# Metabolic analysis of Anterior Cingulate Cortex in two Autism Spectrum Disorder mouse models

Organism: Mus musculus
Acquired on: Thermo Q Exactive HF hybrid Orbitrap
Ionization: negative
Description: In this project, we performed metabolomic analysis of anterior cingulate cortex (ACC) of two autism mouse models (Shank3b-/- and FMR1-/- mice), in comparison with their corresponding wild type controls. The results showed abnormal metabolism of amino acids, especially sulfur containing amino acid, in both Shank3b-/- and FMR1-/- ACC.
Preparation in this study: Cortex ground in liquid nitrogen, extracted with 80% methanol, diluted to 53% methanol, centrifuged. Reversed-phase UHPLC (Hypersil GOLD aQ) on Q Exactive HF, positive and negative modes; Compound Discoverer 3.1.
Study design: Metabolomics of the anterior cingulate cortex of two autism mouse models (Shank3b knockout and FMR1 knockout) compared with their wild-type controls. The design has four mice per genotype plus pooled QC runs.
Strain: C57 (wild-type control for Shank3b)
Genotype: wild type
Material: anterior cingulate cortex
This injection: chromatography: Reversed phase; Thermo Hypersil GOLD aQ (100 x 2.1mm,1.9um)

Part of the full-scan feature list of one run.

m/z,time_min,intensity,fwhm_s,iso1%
115.9172,10.78,1.2e5,2,-
115.8991,10.79,3.0e5,5,-
115.9161,10.79,1.5e5,9,-
115.9443,10.81,3.3e5,8,-
185.1187,10.81,1.7e5,6,-
259.1093,10.82,1.6e5,4,-
115.8989,10.83,3.2e5,3,-
299.7770,10.83,1.4e5,145,-
255.1607,10.83,1.1e5,6,-
211.1345,10.83,1.0e5,5,-
293.0972,10.84,1.2e5,4,-
213.1501,10.85,2.1e5,10,14
223.0289,10.86,3.1e5,5,-
220.1018,10.86,1.2e5,4,-
115.9163,10.87,1.5e5,6,-
115.9446,10.89,2.9e5,8,-
234.8205,10.89,1.5e5,137,-
116.9334,10.89,1.0e5,4,-
202.0911,10.91,3.9e5,4,14
236.0967,10.92,1.7e5,4,-
160.8982,10.93,1.1e5,41,-
177.0926,10.94,4.3e5,5,11
115.9170,10.94,1.6e5,2,-
369.2290,10.95,9.0e5,5,22
115.8981,10.96,3.3e5,6,-
193.0874,10.96,1.2e5,5,-
115.9162,10.98,1.7e5,11,-
116.9055,10.99,1.9e5,21,-
187.1344,11.03,1.2e5,4,-
367.2131,11.03,1.2e5,13,-
236.0789,11.04,1.8e5,4,-
188.1119,11.04,1.4e5,4,-
115.9166,11.07,1.6e5,6,-
222.0778,11.09,2.4e5,5,-
116.9331,11.10,1.5e5,9,-
115.9264,11.10,1.8e5,2,-
115.9446,11.13,3.0e5,4,-
116.9527,11.13,1.6e5,4,-
115.9164,11.15,1.6e5,6,-
232.9350,11.15,1.2e5,157,-
173.1188,11.15,1.2e5,12,-
353.2341,11.16,1.7e5,4,23
315.1755,11.17,3.1e5,4,19
235.9063,11.17,1.0e5,24,-
115.9244,11.18,3.5e5,4,-
199.8515,11.19,3.8e5,214,-
115.9433,11.19,3.5e5,2,-
115.9172,11.19,1.3e5,4,-
160.9725,11.19,1.1e5,13,-
160.9007,11.21,1.0e5,17,-
299.0271,11.21,1.1e5,5,-
341.1436,11.22,1.1e5,6,-
369.2290,11.22,3.3e5,6,22
279.1279,11.22,1.1e5,5,-
212.0756,11.23,6.0e5,6,12
213.1501,11.24,1.5e5,10,-
115.9163,11.26,1.6e5,12,-
323.2348,11.27,2.0e5,4,22
383.2561,11.28,2.0e5,4,28
1069.5301,11.29,1.8e5,5,-
1069.8652,11.29,1.5e5,5,-
257.1764,11.30,2.6e5,6,19
315.1973,11.30,2.4e5,4,26
1069.1954,11.30,1.0e5,4,-
351.2185,11.31,8.1e5,4,22
333.2080,11.31,2.9e5,4,24
1070.1974,11.31,1.1e5,4,-
283.1922,11.32,1.5e5,11,-
115.9162,11.32,1.3e5,7,-
160.9392,11.35,2.6e5,3,-
252.0739,11.35,9.9e4,4,-
215.1658,11.36,3.0e5,4,16
115.9163,11.37,1.6e5,12,-
207.1395,11.37,1.1e5,5,-
329.2342,11.37,3.7e5,6,21
115.9242,11.38,2.6e5,5,-
116.9058,11.42,1.8e5,5,-
160.8994,11.42,1.1e5,8,-
256.1924,11.42,1.2e5,3,-
115.9242,11.43,2.0e5,4,-
116.9333,11.43,1.2e5,12,-
333.2080,11.45,1.1e6,4,22
233.1189,11.45,6.4e5,4,15
189.1289,11.45,3.2e5,3,14
251.1294,11.45,1.3e5,3,-
271.2073,11.46,2.1e5,3,21
269.1764,11.47,1.3e5,6,-
227.1659,11.48,1.8e5,6,-
383.2446,11.50,1.5e5,4,26
386.2556,11.50,1.2e5,11,-
269.0858,11.51,2.6e5,4,15
388.2714,11.52,2.2e5,6,20
116.9329,11.52,1.8e5,2,-
115.9268,11.52,1.7e5,3,-
116.9332,11.52,1.0e5,12,-
213.1501,11.53,1.4e5,5,-
236.0383,11.53,1.0e5,7,-
115.9162,11.56,1.5e5,4,-
187.1344,11.57,4.5e5,4,12
115.9164,11.57,1.7e5,8,-
116.9051,11.58,1.6e5,3,-
115.9172,11.59,1.8e5,2,-
261.8614,11.59,1.2e5,123,-
241.1643,11.59,1.0e5,15,-
1403.2192,11.59,9.9e4,6,-
318.7782,11.60,1.0e5,70,-
251.1658,11.62,3.0e5,4,18
240.1611,11.62,6.7e5,15,-
115.8990,11.62,3.3e5,15,-
116.9064,11.62,1.8e5,15,-
160.8992,11.62,1.0e5,11,-
370.0701,11.64,2.6e5,4,41
287.2234,11.64,1.5e5,9,-
323.1542,11.64,1.4e5,5,-
199.1344,11.65,1.9e5,4,-
155.1082,11.65,1.5e5,4,-
115.9430,11.65,3.2e5,3,-
299.0270,11.66,1.0e5,4,-
115.8978,11.66,3.1e5,6,-
241.1451,11.68,3.2e5,21,-
115.9160,11.68,1.7e5,4,-
593.1316,11.71,2.8e5,4,33
329.1911,11.71,2.0e5,4,-
115.8993,11.71,3.2e5,6,-
314.7854,11.71,1.4e5,102,-
258.8651,11.72,1.4e5,143,-
405.2292,11.73,1.2e5,4,-
137.8923,11.73,1.1e5,143,-
236.0394,11.73,1.1e5,12,-
339.2296,11.75,1.9e5,5,-
115.9163,11.76,1.6e5,13,-
305.0826,11.76,1.1e5,5,-
344.8804,11.77,1.4e5,73,-
115.9172,11.79,1.2e5,3,-
309.0378,11.80,1.2e5,53,-
445.1880,11.80,3.4e5,5,32
116.9324,11.81,1.7e5,5,-
201.1500,11.83,1.9e5,4,-
227.1658,11.83,1.1e5,10,-
115.9446,11.84,2.8e5,2,-
116.9527,11.84,1.6e5,2,-
317.7799,11.84,3.0e5,101,-
115.8996,11.85,2.8e5,6,-
351.2184,11.85,6.0e5,6,20
220.1474,11.86,5.1e5,3,-
367.1804,11.86,1.0e5,4,-
221.1553,11.86,1.2e6,3,14
393.1020,11.86,2.3e5,3,28
213.1501,11.88,1.8e5,5,-
239.1294,11.88,5.9e5,3,17
195.1394,11.89,6.0e5,3,13
332.0424,11.89,1.1e5,46,-
271.1921,11.89,2.1e5,5,21
249.1501,11.89,1.3e5,4,-
333.2081,11.91,3.2e5,4,22
315.1973,11.91,2.8e5,3,22
115.9253,11.91,2.5e5,14,-
316.7797,11.92,8.1e5,107,-
233.1189,11.92,1.3e5,4,-
115.8996,11.92,2.6e5,2,-
309.1715,11.93,1.4e5,4,-
229.1815,11.94,2.1e5,4,-
187.1344,11.94,1.7e5,9,-
349.2027,11.95,3.3e5,6,21
377.2011,11.96,6.6e5,4,22
242.8505,11.96,2.9e5,119,-
274.8769,11.96,2.1e5,102,-
115.9160,11.96,1.7e5,8,-
259.8649,11.96,1.5e5,126,-
377.2337,11.96,1.2e5,6,-
260.8611,11.97,4.3e5,146,-
308.0413,11.97,1.7e5,65,-
132.9430,11.97,1.4e5,12,-
279.1277,11.97,1.3e5,8,-
327.2185,11.97,1.2e5,22,-
115.8980,11.98,4.1e5,5,11
270.2081,11.98,2.1e5,4,-
223.0194,11.98,1.7e5,66,-
101.9245,11.98,2.1e5,283,-
211.1345,11.98,1.1e5,5,-
203.9464,11.99,9.7e5,282,-
141.9290,11.99,8.5e5,356,-
506.1973,11.99,6.4e5,4,35
420.2516,11.99,3.0e5,4,25
161.9360,12.00,1.0e6,564,-
283.1921,12.00,2.8e5,7,-
115.9246,12.00,2.7e5,11,-
115.9250,12.01,2.3e5,10,-
245.1763,12.01,2.2e5,6,-
116.9309,12.01,1.8e5,3,-
115.9432,12.02,3.8e5,7,13
375.2198,12.02,1.3e5,14,-
162.9400,12.02,1.3e5,250,-
160.9721,12.02,1.2e5,14,-
1133.2691,12.03,1.1e5,4,-
197.0228,12.04,1.8e5,57,-
325.1487,12.04,4.6e5,10,-
1133.5200,12.05,1.1e5,4,-
249.1171,12.05,2.8e5,4,-
343.8840,12.05,1.1e5,67,-
